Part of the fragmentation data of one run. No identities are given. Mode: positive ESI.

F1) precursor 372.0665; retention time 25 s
Product m/z: 104.9925,116.9955,132.9899,135.0042,160.9872,162.9946,178.0231,195.9841,196.0351,197.0367,221.0047,372.0652
height: 0.04,0.03,0.02,0.04,0.02,0.02,0.02,0.03,1.00,0.10,0.11,0.07

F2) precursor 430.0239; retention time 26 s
Product m/z: 104.9942,116.9924,135.0033,192.0237,195.9969,196.0340,197.0369,208.1257,214.0079,221.0036,222.0079,312.0434,372.0664,373.0737
height: 0.04,0.04,0.12,0.03,0.02,1.00,0.10,0.02,0.05,0.29,0.06,0.02,0.46,0.08

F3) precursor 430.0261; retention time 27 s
Product m/z: 104.9912,116.9914,132.9868,135.0013,159.0039,164.9282,195.9956,196.0339,197.0343,210.0505,221.0038,222.0071,372.0635,373.0807
height: 0.04,0.04,0.02,0.08,0.02,0.02,0.02,1.00,0.07,0.03,0.33,0.03,0.59,0.05

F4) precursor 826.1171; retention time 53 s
Product m/z: 146.0604,188.0713,189.0748,205.0970,540.0062,622.0291,623.0276
height: 0.04,0.46,0.05,0.11,0.03,1.00,0.14

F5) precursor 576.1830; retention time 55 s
Product m/z: 121.0299,122.0341,123.0361,132.0815,144.0748,146.0601,160.0709,178.0452,188.0709,189.0772,196.0597,197.0613,205.0976,206.1073,249.0625,279.0629
height: 0.60,0.08,0.03,0.05,0.06,0.06,0.04,0.04,1.00,0.19,0.79,0.07,0.26,0.04,0.03,0.04

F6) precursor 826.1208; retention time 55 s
Product m/z: 146.0613,188.0707,189.0742,205.0990,540.0100,622.0284,623.0314
height: 0.05,0.44,0.05,0.07,0.02,1.00,0.14

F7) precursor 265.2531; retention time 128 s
Product m/z: 95.0343,105.0647,116.1088,117.0735,119.0499,145.0662,163.0049,163.0509,163.0781,165.0097,165.0553,166.0033,179.0720,191.0710,199.0246,226.1094,235.0748
height: 0.03,0.03,0.04,0.05,0.06,1.00,0.07,0.14,0.08,0.04,0.31,0.03,0.04,0.26,0.06,0.14,0.03

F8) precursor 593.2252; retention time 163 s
Product m/z: 129.1039,186.0943,374.1541,417.1918,418.1957,593.2288
height: 0.04,0.04,0.08,1.00,0.34,0.24

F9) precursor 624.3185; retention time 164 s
Product m/z: 393.9731,413.9765,455.9870,475.9950,477.9898,540.0050,541.0065,558.0157,622.0282
height: 0.04,0.02,0.03,0.04,0.07,0.15,0.03,0.05,1.00

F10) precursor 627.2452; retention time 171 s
Product m/z: 393.2099,451.2141,452.2172,453.2177,624.0309,625.0367,627.2451
height: 0.08,1.00,0.14,0.04,0.07,0.02,0.11

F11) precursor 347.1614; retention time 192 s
Product m/z: 179.0020,195.1051,200.1304,202.1074,217.0284,224.0963,227.1189,236.1122,239.1210,254.1208,255.1212,256.1203,273.1201,345.1911
height: 0.46,0.39,0.39,0.43,0.45,0.55,0.48,0.62,0.64,1.00,0.51,0.48,0.46,0.69

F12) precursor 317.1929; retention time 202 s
Product m/z: 98.9904,139.0570,145.0174,161.0663,163.0259,175.0352,186.9864,189.0446,200.1172,207.0565,213.0964,225.0571,228.9811,233.0231,233.0669,241.1023,251.0809,277.0937,278.0977,303.1157,315.1587,317.1945
height: 0.11,0.05,0.07,0.10,0.08,0.06,0.05,0.18,0.07,0.28,0.05,0.06,0.06,0.06,0.07,0.13,0.27,0.25,0.05,0.06,0.17,1.00

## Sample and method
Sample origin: Homo sapiens
Mass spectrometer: maXis
Study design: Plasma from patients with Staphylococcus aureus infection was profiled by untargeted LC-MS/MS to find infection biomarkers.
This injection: material: plasma
Dataset: S aureus infection biomarkers
Tags: GNPS, Metabolomics, plasma, human
Repository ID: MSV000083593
